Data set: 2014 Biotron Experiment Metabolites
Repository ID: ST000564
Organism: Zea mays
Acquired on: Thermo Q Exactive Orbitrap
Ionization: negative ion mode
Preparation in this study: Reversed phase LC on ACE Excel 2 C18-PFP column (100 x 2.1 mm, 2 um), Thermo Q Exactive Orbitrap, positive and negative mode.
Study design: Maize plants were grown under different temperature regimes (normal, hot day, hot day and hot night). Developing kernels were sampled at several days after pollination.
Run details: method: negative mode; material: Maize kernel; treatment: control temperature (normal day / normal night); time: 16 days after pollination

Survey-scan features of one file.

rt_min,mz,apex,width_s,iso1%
16.45,744.952,3.4e4,31,-
16.48,407.205,8.7e4,22,30
16.48,112.862,2.6e4,2,-
16.49,758.548,5.2e4,10,53
16.49,494.910,2.8e4,98,-
16.49,752.524,2.6e4,33,-
16.50,895.546,6.6e4,51,-
16.50,803.563,5.2e4,89,-
16.53,830.596,1.7e5,58,-
16.53,112.859,4.4e4,5,-
16.53,800.601,2.4e4,4,-
16.54,299.259,2.7e4,8,-
16.54,626.972,2.4e4,6,-
16.59,611.408,3.5e4,12,-
16.61,786.574,5.0e4,15,49
16.63,834.618,3.0e4,22,-
16.63,963.535,2.5e4,56,-
16.65,112.863,2.2e4,11,-
16.66,87.008,1.6e5,16,-
16.66,113.110,5.1e4,23,-
16.66,901.509,3.0e4,16,-
16.66,806.586,2.3e4,24,-
16.67,486.399,9.5e4,119,-
16.67,144.923,3.8e4,122,-
16.67,588.899,3.7e4,90,-
16.68,452.922,1.3e5,121,-
16.68,802.559,1.1e5,159,-
16.68,870.669,6.5e4,72,57
16.70,92.007,1.5e5,25,-
16.70,894.544,1.2e5,61,-
16.72,118.993,5.8e4,563,-
16.72,789.490,2.8e4,51,51
16.73,172.958,3.9e4,58,-
16.73,675.088,3.1e4,8,40
16.75,112.954,5.8e4,23,-
16.75,168.989,3.2e4,111,-
16.75,861.637,2.3e4,28,-
16.76,831.596,1.1e5,77,-
16.76,834.527,8.3e4,5,-
16.77,892.529,5.0e4,27,-
16.77,487.403,3.5e4,86,-
16.77,98.907,2.4e4,30,-
16.80,294.983,4.3e4,76,-
16.80,500.214,3.4e4,36,-
16.81,157.012,2.2e5,443,-
16.81,721.503,1.7e5,79,-
16.81,264.073,3.5e4,71,-
16.82,98.971,6.4e4,123,-
16.82,100.933,3.3e4,110,-
16.84,858.623,1.4e5,71,57
16.84,742.538,7.1e4,29,-
16.84,805.577,5.5e4,79,-
16.84,215.032,3.1e4,34,-
16.84,893.401,2.6e4,27,70
16.84,875.489,2.4e4,16,-
16.84,218.963,2.3e4,44,-
16.85,144.977,1.2e5,128,-
16.85,499.213,1.0e5,52,-
16.85,111.007,8.8e4,25,-
16.85,313.079,7.3e4,5,19
16.85,142.996,7.3e4,81,-
16.85,113.110,6.1e4,11,-
16.85,240.928,4.4e4,32,-
16.85,867.400,3.1e4,24,49
16.85,655.160,3.0e4,4,66
16.85,218.986,2.5e4,27,-
16.85,537.177,2.4e4,44,-
16.85,91.093,2.3e4,10,-
16.86,142.981,2.1e5,162,-
16.86,112.859,5.2e4,9,-
16.86,503.204,4.3e4,27,-
16.86,230.986,3.5e4,52,-
16.86,741.519,2.6e4,14,-
16.87,98.956,1.7e5,78,-
16.87,126.905,1.1e5,50,-
16.87,407.205,6.2e4,12,29
16.87,197.963,5.5e4,33,-
16.87,112.004,3.5e4,28,-
16.87,896.551,2.4e4,27,-
16.87,115.003,2.4e4,61,-
16.88,824.545,3.0e5,29,55
16.88,112.998,2.8e5,10,-
16.88,384.936,2.7e5,217,-
16.88,830.588,1.9e5,42,-
16.88,535.175,1.8e5,88,35
16.88,92.007,1.7e5,12,-
16.88,716.524,8.4e4,31,-
16.88,815.614,4.6e4,10,-
16.88,344.979,4.4e4,36,-
16.88,394.974,3.9e4,80,-
16.88,697.482,3.5e4,57,34
16.88,119.947,2.9e4,24,-
16.88,264.934,2.8e4,18,-
16.90,100.961,1.7e5,121,-
16.90,806.500,1.5e5,14,56
16.90,671.467,1.3e5,80,-
16.90,874.485,5.4e4,14,-
16.90,262.976,3.5e4,49,-
16.90,538.128,3.3e4,34,-
16.90,254.044,3.3e4,31,-
16.90,870.546,2.7e4,44,-
16.91,104.953,2.3e5,47,-
16.91,87.008,2.0e5,20,-
16.91,747.521,1.3e5,55,45
16.91,834.515,6.5e4,9,-
16.91,962.529,4.0e4,56,-
16.92,89.024,2.9e5,364,-
16.92,804.580,9.2e4,5,-
16.92,814.611,8.7e4,13,-
16.92,696.471,4.4e4,24,-
16.92,898.578,4.0e4,55,-
16.92,717.525,4.0e4,26,-
16.92,834.607,2.8e4,8,-
16.94,112.955,5.5e4,5,-
16.94,845.542,2.9e4,12,-
16.94,327.291,2.5e4,23,-
16.94,808.502,2.5e4,14,-
16.94,723.505,2.4e4,45,-
16.95,100.004,5.1e4,23,-
16.95,90.980,2.5e4,27,-
16.95,174.002,2.3e4,76,-
16.95,112.863,2.3e4,10,-
16.95,816.609,2.3e4,16,-
16.95,442.893,2.3e4,31,-
16.96,695.468,9.6e4,26,-
16.96,146.966,5.2e4,57,-
16.96,83.036,4.4e4,52,-
16.96,114.020,3.2e4,32,-
16.96,900.586,3.2e4,6,-
16.96,893.540,2.7e4,23,-
16.96,223.046,2.6e4,27,-
16.97,162.982,1.8e5,189,-
16.97,799.560,1.3e5,5,-
16.97,800.545,1.1e5,25,-
16.97,244.984,7.9e4,79,-
16.97,722.509,7.5e4,78,-
16.97,688.495,4.7e4,6,41
16.97,374.907,4.7e4,27,-
16.97,743.542,3.5e4,25,-
16.97,926.605,3.2e4,53,-
16.97,834.618,3.0e4,7,-
16.97,846.546,2.4e4,10,-
16.97,197.029,2.4e4,13,-
16.98,92.007,1.8e5,7,-
16.98,144.992,1.1e5,128,-
16.98,862.552,1.0e5,6,-
16.98,141.067,5.3e4,87,-
16.98,218.066,4.6e4,77,-
16.98,130.993,4.1e4,101,-
16.98,137.006,3.7e4,32,-
16.98,224.999,3.5e4,37,-
16.98,308.915,3.2e4,24,-
16.98,746.504,3.0e4,8,-
16.98,929.543,2.9e4,5,65
17.01,158.072,3.0e5,2,-
17.01,185.083,2.8e5,4,-
17.01,161.083,2.4e5,2,-
17.01,195.068,2.4e5,2,-
17.01,113.036,2.3e5,4,-
17.01,173.083,2.3e5,3,-
17.01,96.009,2.2e5,4,-
17.01,138.067,1.9e5,3,-
17.01,126.031,1.6e5,4,-
17.01,202.073,1.5e5,3,-
17.01,162.079,1.2e5,3,-
17.01,151.062,1.1e5,2,-
17.01,140.046,1.1e5,3,-
17.01,152.046,9.6e4,4,-
17.01,176.046,9.2e4,4,-
17.01,126.022,7.7e4,7,-
17.01,180.057,4.9e4,6,-
17.02,133.015,3.1e5,5,-
17.02,137.036,3.0e5,5,-
17.02,194.047,2.5e5,5,-
17.02,197.058,2.3e5,3,-
17.02,171.056,2.3e5,5,-
17.02,188.058,2.3e5,3,-
17.02,171.031,2.2e5,5,-
17.02,146.024,2.1e5,3,-
17.02,138.031,2.1e5,6,-
17.02,165.020,2.1e5,6,-
17.02,183.043,2.0e5,4,-
17.02,171.044,1.9e5,6,-
17.02,135.020,1.8e5,5,-
17.02,176.058,1.6e5,2,-
17.02,209.058,1.6e5,6,-
17.02,200.058,1.5e5,4,-
17.02,186.042,1.5e5,3,-
17.02,162.043,1.4e5,3,-
17.02,170.037,1.4e5,3,-
17.02,164.046,1.4e5,6,-
17.02,199.074,1.4e5,3,-
17.02,173.059,1.3e5,3,-
17.02,153.021,1.1e5,6,-
17.02,195.043,1.1e5,4,-
17.02,160.027,1.1e5,4,-
17.02,169.028,1.0e5,4,-
17.02,181.027,9.6e4,3,-
17.02,177.042,9.6e4,5,-
17.02,192.032,8.8e4,4,-
17.02,197.047,7.6e4,6,-
17.02,151.026,7.6e4,6,-
17.02,175.050,7.5e4,4,-
17.02,150.043,6.6e4,6,-
17.02,173.035,6.5e4,3,-
17.02,194.035,6.2e4,6,-
17.02,191.058,5.5e4,6,-
17.02,198.066,5.4e4,3,-
17.02,111.032,4.9e4,4,-
17.03,82.017,3.3e5,7,-
17.03,143.049,3.2e5,6,-
17.03,156.045,3.2e5,6,-
17.03,183.055,3.1e5,5,-
17.03,94.004,3.0e5,6,-
17.03,129.020,3.0e5,6,-
17.03,132.044,3.0e5,6,-
17.03,121.004,2.9e5,6,-
17.03,160.039,2.7e5,4,-
17.03,118.016,2.7e5,5,-
17.03,84.009,2.5e5,9,-
17.03,135.044,2.2e5,4,-
17.03,212.937,2.2e5,3,-
17.03,165.041,2.0e5,4,-
17.03,88.006,1.9e5,3,-
17.03,159.043,1.8e5,4,-
17.03,185.059,1.6e5,4,-
17.03,231.932,1.4e5,4,-
17.03,179.036,1.4e5,6,-
17.03,208.063,1.3e5,4,-
17.03,84.021,1.2e5,3,-
17.03,162.055,1.1e5,5,-
17.03,123.044,1.1e5,4,-
17.03,195.055,9.6e4,4,-
17.03,115.017,8.6e4,6,-
17.03,181.040,8.3e4,4,-
17.03,206.047,8.3e4,4,-
17.03,182.059,7.3e4,5,-
17.03,164.034,7.2e4,6,-
17.03,189.041,6.8e4,6,-
17.03,210.066,6.7e4,4,-
17.03,193.039,6.6e4,5,-
17.03,152.025,6.6e4,6,-
17.03,165.947,6.5e4,5,-
17.03,97.028,5.7e4,4,-
17.03,178.028,5.7e4,3,-
17.03,149.940,5.4e4,5,-
17.03,196.050,5.1e4,5,-
17.03,207.931,5.0e4,3,-
17.03,160.015,4.8e4,5,-
17.03,185.034,4.5e4,3,-
17.03,78.009,4.2e4,4,-
17.03,201.041,3.8e4,4,-
17.03,209.068,3.7e4,6,-
17.03,188.950,2.2e4,7,-
17.05,152.939,2.7e5,5,-
17.05,93.033,2.4e5,6,-
17.05,108.949,2.1e5,5,-
17.05,138.009,9.8e4,5,-
17.05,178.955,8.3e4,4,-
17.05,163.039,7.1e4,5,-
17.05,152.013,7.0e4,5,-
17.05,187.941,6.7e4,3,-
17.05,111.938,5.9e4,5,-
17.05,139.030,5.6e4,5,-
17.05,174.030,5.5e4,4,-
17.05,180.044,5.2e4,6,-
17.05,226.953,4.7e4,3,-
17.05,185.950,4.6e4,5,-
17.05,265.067,4.1e4,3,-
17.05,191.036,4.1e4,6,-
17.05,151.039,3.3e4,6,-
17.05,137.953,2.6e4,4,-
17.06,109.934,1.7e5,6,-
17.06,109.942,1.2e5,6,-
17.06,153.034,1.0e5,6,-
17.06,166.955,7.8e4,6,-
17.06,76.006,5.9e4,6,-
17.06,193.052,5.7e4,6,-
17.06,155.049,5.6e4,7,-
17.06,154.932,5.4e4,6,-
17.06,155.939,4.6e4,5,-
17.06,208.953,3.1e4,3,-
17.07,85.004,2.7e5,8,-
17.07,102.022,2.7e5,7,-
17.07,80.974,1.7e5,9,-
17.07,112.007,5.7e4,4,-
17.07,128.929,5.2e4,5,-
17.07,138.937,4.8e4,5,-
17.07,124.924,4.7e4,6,-
17.07,181.942,4.4e4,4,-
17.07,110.942,4.0e4,6,-
17.07,141.923,3.3e4,7,-
17.07,117.950,3.0e4,5,-
17.07,138.960,2.6e4,11,-
17.08,78.022,3.3e5,6,-
17.08,133.945,1.2e5,7,-
17.08,99.926,1.0e5,6,-
17.08,119.942,6.2e4,5,-
17.08,110.012,5.2e4,8,-
17.08,127.030,4.5e4,6,-
17.08,184.942,4.5e4,6,-
17.08,203.936,3.6e4,4,-
17.08,130.005,3.1e4,4,-
17.08,80.020,2.4e4,3,-
17.08,147.056,2.4e4,2,-
17.08,277.979,2.3e4,4,-
17.08,163.956,2.3e4,5,-
17.09,87.020,1.3e5,7,-
17.09,124.945,9.5e4,9,-
17.09,128.047,2.9e4,6,-
17.10,82.971,7.1e4,11,-
17.10,140.939,2.8e4,12,-
17.14,97.004,2.6e5,14,4
17.17,115.051,7.3e4,12,-
17.17,129.067,3.4e4,13,-
